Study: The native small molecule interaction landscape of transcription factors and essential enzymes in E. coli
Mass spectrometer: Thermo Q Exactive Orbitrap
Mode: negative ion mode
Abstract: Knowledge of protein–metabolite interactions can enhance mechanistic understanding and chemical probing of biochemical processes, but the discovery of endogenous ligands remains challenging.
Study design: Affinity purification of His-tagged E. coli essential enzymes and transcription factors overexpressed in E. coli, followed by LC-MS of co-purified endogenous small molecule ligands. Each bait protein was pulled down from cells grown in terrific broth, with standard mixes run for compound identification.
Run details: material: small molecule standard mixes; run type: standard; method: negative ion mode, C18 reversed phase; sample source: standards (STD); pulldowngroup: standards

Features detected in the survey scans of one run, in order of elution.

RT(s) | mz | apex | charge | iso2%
5 | 156.051 | 7.4e3 | - | -
5 | 313.920 | 6.9e3 | - | -
5 | 622.747 | 6.2e3 | - | -
5 | 182.961 | 6.1e3 | - | -
6 | 463.830 | 8.8e3 | - | -
7 | 532.778 | 7.3e3 | - | -
8 | 539.832 | 6.7e3 | - | -
9 | 216.087 | 6.0e3 | - | -
9 | 304.839 | 6.0e3 | - | -
10 | 175.017 | 1.2e4 | - | -
10 | 305.056 | 6.2e3 | - | -
11 | 520.816 | 8.6e3 | - | -
11 | 177.074 | 8.3e3 | - | -
11 | 242.929 | 5.5e3 | - | -
12 | 456.839 | 7.7e3 | - | -
12 | 654.719 | 6.6e3 | - | -
12 | 190.945 | 5.7e3 | - | -
13 | 233.947 | 6.1e3 | - | -
13 | 266.089 | 5.6e3 | - | -
15 | 426.846 | 9.3e3 | - | -
15 | 316.876 | 8.8e3 | - | -
15 | 360.869 | 8.0e3 | - | -
15 | 267.030 | 6.9e3 | - | -
15 | 157.049 | 6.0e3 | - | -
16 | 538.794 | 5.9e3 | - | -
16 | 254.912 | 5.8e3 | - | -
16 | 203.945 | 5.5e3 | - | -
16 | 402.838 | 5.0e3 | - | -
16 | 269.212 | 4.9e3 | - | -
16 | 227.165 | 4.5e3 | - | -
17 | 159.101 | 4.8e3 | - | -
18 | 174.896 | 8.9e3 | - | -
18 | 249.927 | 6.3e3 | - | -
19 | 334.909 | 9.6e3 | - | -
19 | 192.933 | 7.6e3 | - | -
20 | 178.022 | 5.4e3 | - | -
21 | 310.906 | 1.9e4 | - | -
22 | 153.867 | 1.1e5 | - | -
22 | 200.911 | 1.0e5 | - | -
22 | 155.864 | 9.7e4 | - | -
22 | 188.911 | 6.5e4 | - | -
22 | 334.942 | 6.1e4 | - | -
22 | 524.835 | 3.3e4 | - | -
22 | 214.909 | 3.3e4 | - | -
22 | 169.830 | 2.1e4 | - | -
22 | 315.833 | 2.0e4 | - | -
22 | 180.948 | 1.4e4 | - | -
22 | 372.889 | 1.2e4 | - | -
22 | 224.915 | 1.0e4 | - | -
23 | 274.827 | 1.0e5 | - | -
23 | 320.841 | 9.9e4 | - | -
23 | 159.844 | 9.8e4 | - | -
23 | 276.824 | 9.4e4 | - | -
23 | 158.846 | 9.3e4 | - | -
23 | 223.839 | 8.2e4 | - | -
23 | 246.917 | 7.9e4 | - | -
23 | 330.869 | 7.8e4 | - | -
23 | 263.852 | 7.5e4 | - | -
23 | 312.895 | 7.2e4 | - | -
23 | 169.016 | 6.8e4 | - | -
23 | 172.006 | 6.8e4 | - | -
23 | 258.857 | 6.7e4 | - | -
23 | 256.861 | 6.4e4 | - | -
23 | 268.878 | 5.8e4 | - | -
23 | 458.831 | 5.3e4 | - | -
23 | 265.849 | 5.1e4 | - | -
23 | 270.876 | 4.8e4 | - | -
23 | 192.965 | 4.5e4 | - | -
23 | 207.836 | 4.5e4 | - | -
23 | 205.839 | 4.4e4 | - | -
23 | 256.822 | 4.0e4 | - | -
23 | 258.819 | 3.9e4 | - | -
23 | 314.892 | 3.7e4 | - | -
23 | 288.850 | 3.6e4 | - | -
23 | 217.849 | 3.5e4 | - | -
23 | 252.901 | 3.0e4 | - | -
23 | 260.854 | 2.9e4 | - | -
23 | 404.785 | 2.6e4 | - | -
23 | 242.880 | 2.4e4 | - | -
23 | 374.878 | 2.3e4 | - | -
23 | 222.842 | 2.3e4 | - | -
23 | 318.860 | 2.2e4 | - | -
23 | 460.827 | 2.1e4 | - | -
23 | 168.919 | 2.1e4 | - | -
23 | 168.948 | 2.0e4 | - | -
23 | 209.833 | 1.7e4 | - | -
23 | 210.939 | 1.4e4 | - | -
23 | 150.946 | 1.4e4 | - | -
23 | 168.903 | 1.3e4 | - | -
24 | 322.924 | 1.0e5 | - | -
24 | 414.814 | 6.6e4 | - | -
24 | 344.867 | 4.4e4 | - | -
24 | 396.848 | 4.3e4 | - | -
24 | 416.810 | 4.1e4 | - | -
24 | 250.912 | 4.0e4 | - | -
24 | 152.010 | 3.9e4 | - | -
24 | 270.883 | 3.8e4 | - | -
24 | 474.825 | 3.6e4 | - | -
24 | 384.907 | 3.6e4 | - | -
24 | 418.791 | 3.1e4 | - | -
24 | 388.816 | 2.8e4 | - | -
24 | 420.788 | 2.4e4 | - | -
24 | 386.819 | 2.3e4 | - | -
24 | 236.971 | 2.2e4 | - | -
24 | 372.837 | 1.9e4 | - | -
24 | 342.895 | 1.6e4 | - | -
24 | 302.891 | 8.8e3 | - | -
26 | 250.919 | 9.0e4 | - | -
26 | 468.859 | 8.9e4 | - | -
26 | 554.802 | 7.2e4 | - | -
26 | 398.844 | 6.9e4 | - | -
26 | 428.819 | 6.8e4 | - | -
26 | 426.839 | 6.3e4 | - | -
26 | 176.825 | 4.4e4 | - | -
26 | 410.862 | 4.1e4 | - | -
26 | 328.889 | 3.9e4 | - | -
26 | 452.881 | 3.9e4 | - | -
26 | 382.867 | 3.1e4 | - | -
26 | 528.800 | 2.9e4 | - | -
26 | 412.842 | 2.8e4 | - | -
26 | 298.878 | 2.8e4 | - | -
26 | 558.776 | 2.7e4 | - | -
26 | 430.816 | 2.5e4 | - | -
26 | 476.822 | 2.1e4 | - | -
26 | 184.875 | 1.4e4 | - | -
27 | 664.776 | 9.0e4 | - | -
27 | 534.818 | 8.5e4 | - | -
27 | 648.798 | 7.0e4 | - | -
27 | 380.878 | 6.5e4 | - | -
27 | 386.955 | 5.4e4 | - | -
27 | 518.841 | 4.7e4 | - | -
27 | 292.974 | 4.3e4 | - | -
27 | 374.921 | 2.5e4 | - | -
28 | 463.053 | 6.6e4 | - | -
29 | 256.946 | 1.1e5 | - | -
29 | 318.929 | 1.1e5 | - | -
29 | 601.129 | 1.1e5 | - | -
29 | 410.953 | 1.0e5 | - | -
29 | 608.891 | 1.0e5 | - | -
29 | 155.034 | 9.7e4 | - | -
29 | 592.912 | 9.4e4 | - | -
29 | 569.034 | 9.0e4 | - | -
29 | 353.108 | 8.8e4 | - | -
29 | 519.923 | 8.6e4 | - | -
29 | 374.955 | 7.7e4 | - | -
29 | 640.986 | 7.4e4 | - | -
29 | 770.944 | 7.4e4 | - | -
29 | 625.007 | 7.3e4 | - | -
29 | 498.940 | 6.0e4 | - | -
29 | 478.933 | 5.8e4 | - | -
29 | 506.874 | 4.2e4 | - | -
29 | 238.987 | 3.1e4 | - | -
29 | 182.945 | 3.0e4 | - | -
30 | 357.103 | 1.2e5 | - | -
30 | 329.012 | 1.1e5 | - | -
30 | 222.898 | 9.2e4 | - | -
30 | 256.997 | 8.6e4 | - | -
30 | 491.927 | 7.8e4 | - | -
30 | 319.889 | 7.5e4 | - | -
30 | 482.813 | 5.5e4 | - | -
30 | 436.953 | 5.4e4 | - | -
30 | 334.987 | 5.1e4 | - | -
30 | 161.947 | 4.7e4 | - | -
30 | 241.020 | 3.7e4 | - | -
30 | 393.896 | 3.5e4 | - | -
30 | 292.891 | 2.5e4 | - | -
31 | 322.886 | 1.1e5 | - | -
31 | 652.758 | 1.1e5 | - | -
31 | 301.996 | 1.1e5 | - | -
31 | 650.815 | 1.0e5 | - | -
31 | 652.809 | 9.5e4 | - | -
31 | 808.768 | 8.8e4 | - | -
31 | 422.849 | 7.8e4 | - | -
31 | 292.929 | 7.6e4 | - | -
31 | 169.437 | 7.6e4 | - | -
31 | 339.919 | 7.3e4 | - | -
31 | 532.873 | 7.2e4 | - | -
31 | 425.847 | 6.6e4 | - | -
31 | 516.824 | 6.5e4 | - | -
31 | 313.855 | 6.1e4 | - | -
31 | 437.865 | 5.9e4 | - | -
31 | 276.896 | 5.5e4 | - | -
31 | 279.894 | 5.5e4 | - | -
31 | 312.903 | 5.5e4 | - | -
31 | 324.881 | 5.1e4 | - | -
31 | 402.856 | 4.9e4 | - | -
31 | 504.879 | 4.6e4 | - | -
31 | 406.892 | 4.4e4 | - | -
31 | 423.872 | 4.2e4 | - | -
31 | 500.848 | 3.7e4 | - | -
31 | 412.865 | 3.3e4 | - | -
31 | 646.783 | 2.5e4 | - | -
32 | 624.808 | 1.1e5 | - | -
32 | 455.833 | 8.2e4 | - | -
32 | 307.025 | 8.1e4 | - | -
32 | 447.844 | 6.4e4 | - | -
32 | 454.839 | 6.2e4 | - | -
32 | 328.880 | 6.1e4 | - | -
32 | 555.805 | 5.9e4 | - | -
32 | 568.822 | 5.6e4 | - | -
